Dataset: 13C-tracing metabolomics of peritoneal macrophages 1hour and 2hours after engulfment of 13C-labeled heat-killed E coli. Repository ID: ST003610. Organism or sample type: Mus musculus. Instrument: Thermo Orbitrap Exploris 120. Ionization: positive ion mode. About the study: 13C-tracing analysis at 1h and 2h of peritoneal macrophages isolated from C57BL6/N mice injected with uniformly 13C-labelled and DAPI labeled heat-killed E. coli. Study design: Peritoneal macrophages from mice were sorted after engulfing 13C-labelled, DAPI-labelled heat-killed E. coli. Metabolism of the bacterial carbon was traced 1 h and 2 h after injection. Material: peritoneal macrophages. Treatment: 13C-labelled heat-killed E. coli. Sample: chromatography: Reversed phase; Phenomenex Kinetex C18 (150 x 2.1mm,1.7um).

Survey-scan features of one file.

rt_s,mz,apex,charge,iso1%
129,788.617,6.2e5,1,54
129,785.589,3.7e5,-,-
129,80.615,2.8e5,-,-
129,821.524,2.7e5,1,46
129,422.256,2.5e5,2,48
129,452.374,2.1e5,1,32
129,746.572,1.5e5,-,-
129,137.133,1.1e5,-,-
129,468.309,9.4e4,-,-
129,720.555,7.1e4,-,-
129,820.622,6.2e4,-,-
129,836.544,6.1e4,-,-
129,89.008,5.5e4,-,-
129,417.301,8.5e5,2,42
129,777.498,4.0e5,1,41
129,747.610,3.1e5,-,-
129,762.598,3.0e5,-,-
129,770.606,3.0e5,-,-
129,743.542,2.2e5,-,-
129,400.243,1.6e5,2,45
129,395.288,1.5e5,2,54
129,250.119,1.3e5,-,-
129,371.227,1.2e5,-,-
129,119.086,9.1e4,-,-
129,738.505,6.7e4,-,-
129,813.685,6.0e5,-,-
129,397.765,3.9e5,2,54
129,720.591,3.3e5,-,-
129,659.482,2.5e5,1,31
129,745.594,2.1e5,-,-
129,212.201,1.9e5,-,-
129,378.230,8.9e4,-,-
129,415.253,8.6e4,-,-
129,80.947,7.4e4,-,-
129,459.280,6.1e4,-,-
130,733.471,7.1e5,1,35
130,394.278,3.7e5,1,26
130,727.537,2.8e5,-,-
130,327.201,1.8e5,-,-
130,429.377,1.8e5,-,-
130,524.275,1.4e5,-,-
130,750.624,8.4e4,-,-
130,712.521,8.2e4,-,-
130,840.575,7.5e4,-,-
130,747.575,7.5e4,-,-
130,183.138,5.4e4,-,-
130,689.445,7.8e5,1,43
130,414.358,3.0e5,1,30
130,283.175,2.2e5,-,-
130,183.174,9.5e4,-,-
130,87.055,9.3e4,-,-
130,76.055,9.1e4,-,-
130,645.419,9.9e5,1,34
130,71.163,1.1e5,-,-
130,372.347,7.1e4,-,-
130,811.669,4.5e5,1,46
130,736.577,2.6e5,-,-
130,624.468,1.8e5,-,-
130,478.293,1.7e5,-,-
130,668.495,1.3e5,1,42
130,66.271,1.2e5,-,-
130,81.595,9.6e4,-,-
130,327.271,8.0e4,-,-
130,235.133,6.7e4,-,-
130,343.211,5.3e4,-,-
131,557.366,9.9e5,1,30
131,637.468,3.0e5,2,80
131,239.149,1.8e5,-,-
131,580.442,1.7e5,1,34
131,771.610,1.6e5,-,-
131,142.098,1.4e5,-,-
131,731.542,1.3e5,-,-
131,822.638,1.3e5,-,-
131,115.087,1.3e5,-,-
131,337.235,9.6e4,-,-
131,692.559,8.0e4,-,-
131,96.056,7.4e4,-,-
131,513.340,8.4e5,1,31
131,288.253,2.3e5,-,-
131,639.946,2.0e5,2,54
131,281.295,1.8e5,1,22
131,274.183,1.4e5,-,-
131,332.279,1.1e5,-,-
131,302.233,7.3e4,-,-
131,360.311,5.6e4,-,-
131,798.592,5.4e4,-,-
131,126.103,1.0e6,-,-
131,469.314,6.5e5,1,28
131,97.076,5.7e5,-,-
131,112.087,5.2e5,-,-
131,151.098,2.6e5,-,-
131,183.080,2.3e5,-,-
131,101.108,1.5e5,-,-
131,492.390,1.5e5,-,-
131,528.309,1.2e5,1,46
131,128.082,9.4e4,-,-
131,112.519,8.2e4,-,-
131,754.569,7.4e4,-,-
131,191.179,7.2e4,-,-
131,144.113,6.8e4,-,-
131,420.332,9.3e5,1,25
131,376.306,4.4e5,1,27
131,307.188,1.9e5,-,-
131,440.410,1.9e5,1,33
131,448.363,1.8e5,-,-
131,404.337,1.2e5,-,-
131,337.105,8.0e4,-,-
131,640.950,7.5e4,-,-
131,707.542,6.9e4,-,-
131,169.108,5.8e4,-,-
131,787.669,5.3e4,-,-
131,86.060,5.0e4,-,-
132,425.287,4.7e5,1,21
132,381.261,3.1e5,1,21
132,110.522,1.7e5,-,-
132,830.570,1.0e5,-,-
132,227.201,6.2e4,-,-
132,735.573,1.0e6,-,-
132,810.601,9.7e5,-,-
132,786.602,9.5e5,-,-
132,544.340,8.0e5,1,32
132,746.607,6.5e5,-,-
132,568.340,3.4e5,1,32
132,748.515,1.7e5,-,-
132,566.322,1.2e5,-,-
132,416.373,1.2e5,-,-
132,724.486,9.6e4,1,46
132,837.620,9.6e4,-,-
132,692.523,7.8e4,-,-
132,297.242,7.6e4,-,-
132,88.290,5.4e4,-,-
132,663.454,2.7e5,1,56
132,95.061,1.7e5,-,-
132,299.258,1.6e5,-,-
132,281.248,1.3e5,-,-
132,706.596,1.2e5,-,-
132,231.232,9.5e4,-,-
132,117.066,8.6e4,-,-
133,140.082,5.2e5,-,-
133,74.060,2.3e5,-,-
133,540.426,1.9e5,1,37
133,193.122,1.5e5,-,-
133,353.299,1.4e5,-,-
133,170.096,1.3e5,-,-
133,149.060,9.6e4,-,-
133,719.543,9.6e4,1,58
133,244.227,7.1e4,-,-
133,270.605,6.9e4,-,-
133,207.174,6.3e4,-,-
133,819.609,6.0e4,-,-
133,769.594,5.5e5,-,-
133,680.481,3.5e5,1,45
133,730.539,3.3e5,-,-
133,389.727,3.1e5,2,42
133,685.436,3.0e5,1,44
133,494.324,1.8e5,-,-
133,704.525,8.3e4,-,-
133,754.573,6.7e4,-,-
133,854.567,5.9e4,-,-
133,195.993,5.8e4,-,-
133,530.288,2.4e5,1,38
133,201.185,1.5e5,-,-
133,748.614,8.7e4,-,-
133,166.097,8.2e4,-,-
133,182.009,7.9e4,-,-
133,738.505,6.9e4,-,-
133,813.620,6.8e4,-,-
133,98.014,6.7e4,-,-
133,399.764,6.7e4,-,-
133,279.159,5.4e4,-,-
133,188.093,5.1e4,-,-
133,280.263,1.6e5,-,-
133,675.920,1.4e5,-,-
133,623.304,1.3e5,-,-
133,675.419,8.6e4,-,-
133,391.229,8.4e4,-,-
133,484.379,7.2e4,-,-
133,130.522,6.8e4,-,-
133,737.579,6.5e4,-,-
133,320.256,6.2e4,-,-
133,697.432,5.7e4,-,-
134,368.425,6.3e5,1,29
134,520.340,3.6e5,1,31
134,768.492,2.4e5,-,-
134,706.539,1.5e5,-,-
134,655.884,1.1e5,2,89
134,778.575,9.7e4,-,-
134,486.249,7.6e4,-,-
134,831.573,6.8e4,-,-
134,82.946,6.4e4,-,-
134,677.897,6.2e4,-,-
134,615.455,4.0e5,2,77
134,617.933,2.3e5,2,85
134,631.393,2.2e5,2,105
134,653.406,1.7e5,2,62
134,399.358,1.4e5,-,-
134,199.169,7.4e4,-,-
134,145.986,4.8e4,-,-
134,609.380,3.0e5,2,77
134,633.871,1.6e5,2,72
